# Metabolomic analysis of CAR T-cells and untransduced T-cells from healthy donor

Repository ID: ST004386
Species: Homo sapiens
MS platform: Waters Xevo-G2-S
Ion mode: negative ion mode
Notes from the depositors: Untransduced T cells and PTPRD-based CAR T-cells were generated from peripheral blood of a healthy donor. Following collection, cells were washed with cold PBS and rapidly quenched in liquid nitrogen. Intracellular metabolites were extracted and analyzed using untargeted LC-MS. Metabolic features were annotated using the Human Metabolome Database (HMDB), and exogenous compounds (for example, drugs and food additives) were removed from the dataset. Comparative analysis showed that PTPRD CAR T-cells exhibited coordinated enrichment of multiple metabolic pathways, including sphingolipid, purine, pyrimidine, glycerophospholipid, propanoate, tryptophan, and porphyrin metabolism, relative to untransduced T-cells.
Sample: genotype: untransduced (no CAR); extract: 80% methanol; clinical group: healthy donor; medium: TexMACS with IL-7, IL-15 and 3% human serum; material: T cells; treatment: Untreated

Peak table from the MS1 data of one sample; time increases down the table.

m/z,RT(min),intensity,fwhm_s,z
335.071,1.68,2.6e4,6,-
325.043,1.68,1.4e4,5,-
254.935,1.68,1.1e4,41,-
245.123,1.68,5.8e3,4,-
360.011,1.68,4.2e3,6,-
506.003,1.68,3.8e3,12,-
162.908,1.69,2.7e4,9,-
164.906,1.69,2.3e4,7,-
190.078,1.69,1.0e4,5,-
146.051,1.69,1.0e4,6,-
590.936,1.69,8.0e3,36,-
238.882,1.69,7.5e3,36,-
399.212,1.69,4.4e3,4,-
244.902,1.69,4.2e3,9,-
596.900,1.69,4.0e3,5,-
464.113,1.69,3.8e3,9,-
664.138,1.71,1.6e4,9,1
281.862,1.71,5.5e3,37,-
216.929,1.71,5.4e3,138,-
573.891,1.71,5.1e3,33,-
166.904,1.71,4.8e3,6,-
261.854,1.71,4.2e3,14,-
228.977,1.71,4.0e3,6,-
686.123,1.71,4.0e3,11,-
486.962,1.71,3.9e3,16,-
508.218,1.73,3.3e4,5,1
316.897,1.73,4.8e3,5,-
245.871,1.73,4.6e3,28,-
244.896,1.73,4.4e3,36,-
133.056,1.75,2.4e4,5,-
161.050,1.75,1.4e4,5,-
191.022,1.75,1.1e4,7,-
606.190,1.75,5.5e3,5,-
655.911,1.75,4.9e3,50,-
281.003,1.75,4.8e3,6,-
201.042,1.75,4.6e3,5,-
263.016,1.75,4.5e3,4,-
452.182,1.76,1.6e4,4,-
134.871,1.76,8.7e3,36,-
132.873,1.76,7.6e3,35,-
178.984,1.76,3.8e3,15,-
576.927,1.78,1.0e4,136,-
229.045,1.78,8.6e3,13,-
320.102,1.78,5.7e3,4,-
612.914,1.78,4.1e3,29,-
467.106,1.80,1.7e4,6,1
489.089,1.80,6.1e3,6,-
157.084,1.80,3.8e3,4,-
310.881,1.80,3.7e3,29,-
248.914,1.81,1.3e4,36,-
625.180,1.81,6.4e3,5,-
302.144,1.81,5.9e3,4,-
145.058,1.81,3.7e3,5,-
279.865,1.83,1.2e4,81,-
574.935,1.83,1.0e4,188,-
559.920,1.83,9.8e3,213,-
120.943,1.83,4.0e3,35,-
384.884,1.83,3.7e3,7,-
181.903,1.85,7.3e3,157,-
643.136,1.85,3.7e3,4,-
698.874,1.87,4.3e3,13,-
208.966,1.88,7.9e3,34,-
240.879,1.88,3.9e3,8,-
257.085,1.92,1.1e4,5,-
352.074,1.92,6.1e3,10,-
285.935,1.92,4.8e3,4,-
627.907,1.92,3.8e3,17,-
160.066,1.93,3.1e4,5,-
470.240,1.95,1.6e4,5,1
604.020,1.95,1.5e4,9,1
230.538,1.95,7.1e3,9,-
619.993,1.95,5.8e3,8,-
347.061,1.95,5.2e3,6,-
557.993,1.95,4.7e3,9,-
500.032,1.97,3.2e4,9,1
568.019,1.97,2.2e4,9,1
546.035,1.97,2.1e4,9,1
574.033,1.97,2.0e4,9,1
552.049,1.97,1.6e4,9,1
542.022,1.97,1.5e4,9,1
522.018,1.97,9.9e3,9,-
636.007,1.97,8.5e3,9,-
590.003,1.97,7.6e3,9,-
582.037,1.97,7.5e3,9,-
564.006,1.97,7.3e3,9,-
516.002,1.97,6.9e3,11,-
382.111,1.97,5.4e3,9,-
598.005,1.97,5.2e3,8,-
657.991,1.97,4.9e3,6,-
642.022,1.97,4.9e3,12,-
583.995,1.97,4.8e3,11,-
947.148,1.97,4.8e3,7,-
698.867,1.97,4.1e3,6,-
206.074,1.97,4.0e3,6,-
610.981,1.97,3.8e3,7,-
514.991,1.97,3.8e3,7,-
671.168,1.99,1.1e4,11,1
418.089,1.99,4.9e3,9,-
602.029,1.99,4.8e3,11,-
683.185,2.00,7.2e3,7,-
121.034,2.02,2.6e4,4,-
160.982,2.02,2.6e4,4,-
242.951,2.02,2.4e4,13,-
166.929,2.02,2.4e4,5,-
440.900,2.02,2.2e4,4,-
191.952,2.02,1.8e4,5,-
136.938,2.02,1.7e4,24,-
296.892,2.02,1.7e4,8,-
170.839,2.02,1.4e4,4,-
172.836,2.02,1.3e4,5,-
310.886,2.02,1.1e4,6,-
154.904,2.02,1.0e4,4,-
168.842,2.02,9.7e3,6,-
310.938,2.02,9.5e3,9,-
178.954,2.02,8.1e3,4,-
150.955,2.02,7.8e3,4,-
378.929,2.02,7.1e3,14,-
138.935,2.02,6.5e3,8,-
118.971,2.02,6.3e3,4,-
132.986,2.02,5.8e3,4,-
179.062,2.02,5.7e3,96,-
278.918,2.02,5.2e3,29,-
446.859,2.02,4.4e3,7,-
162.028,2.03,5.3e3,5,-
433.134,2.05,1.1e4,3,-
602.893,2.05,5.2e3,29,-
214.994,2.12,5.6e3,4,-
229.881,2.12,4.1e3,81,-
221.014,2.12,3.9e3,5,-
153.036,2.13,9.7e3,4,-
467.104,2.13,7.6e3,5,-
865.905,2.13,7.3e3,5,-
204.966,2.13,5.5e3,31,-
205.041,2.13,5.2e3,4,-
397.066,2.13,4.0e3,4,-
125.006,2.13,4.0e3,5,-
128.040,2.15,1.4e4,5,-
245.875,2.15,4.5e3,11,-
299.076,2.17,5.4e3,4,-
316.900,2.17,5.3e3,29,-
277.093,2.17,4.7e3,13,-
260.938,2.17,3.8e3,17,-
534.903,2.19,7.8e3,79,-
244.892,2.19,4.0e3,7,-
178.986,2.19,3.9e3,12,-
261.855,2.20,3.7e3,11,-
362.029,2.24,3.4e4,5,-
284.011,2.24,3.2e4,6,-
397.138,2.24,2.9e4,4,-
723.999,2.24,2.9e4,4,1
487.123,2.24,2.2e4,4,-
549.095,2.24,1.9e4,3,-
310.012,2.24,1.5e4,5,-
430.018,2.24,1.4e4,5,-
286.007,2.24,1.2e4,5,-
304.032,2.24,1.1e4,4,-
424.001,2.24,1.1e4,5,-
276.094,2.24,1.1e4,5,-
368.045,2.24,1.1e4,5,-
254.049,2.24,1.0e4,4,-
268.031,2.24,9.4e3,4,-
400.024,2.24,8.6e3,4,-
300.055,2.24,8.3e3,5,-
745.981,2.24,7.6e3,4,-
358.988,2.24,7.5e3,5,-
367.989,2.24,7.0e3,4,-
338.065,2.24,6.9e3,4,-
264.005,2.24,6.9e3,4,-
408.020,2.24,6.1e3,5,-
699.989,2.24,5.8e3,4,-
436.036,2.24,4.9e3,6,-
347.060,2.24,4.8e3,12,-
408.972,2.24,4.8e3,4,-
660.034,2.24,4.7e3,7,-
374.007,2.24,4.5e3,4,-
419.991,2.24,4.4e3,7,-
791.988,2.24,4.1e3,4,-
289.951,2.24,3.8e3,7,-
498.008,2.25,8.7e3,5,-
491.989,2.25,4.7e3,5,-
347.054,2.25,4.4e3,12,-
435.978,2.25,3.8e3,5,-
378.143,2.29,3.2e4,6,1
400.127,2.29,1.4e4,6,-
260.940,2.31,3.8e3,6,-
323.860,2.31,3.7e3,39,-
232.932,2.34,1.0e4,98,-
392.124,2.34,4.4e3,4,-
602.895,2.37,5.7e3,46,-
580.905,2.37,5.6e3,84,-
157.015,2.39,4.1e3,15,-
556.921,2.41,5.5e3,103,-
254.937,2.43,9.2e3,47,-
654.907,2.44,2.4e4,192,-
225.094,2.44,1.9e4,5,-
652.231,2.44,5.4e3,4,-
181.104,2.44,5.1e3,5,-
228.975,2.44,5.0e3,44,-
344.157,2.46,4.6e3,4,-
648.890,2.46,4.1e3,48,-
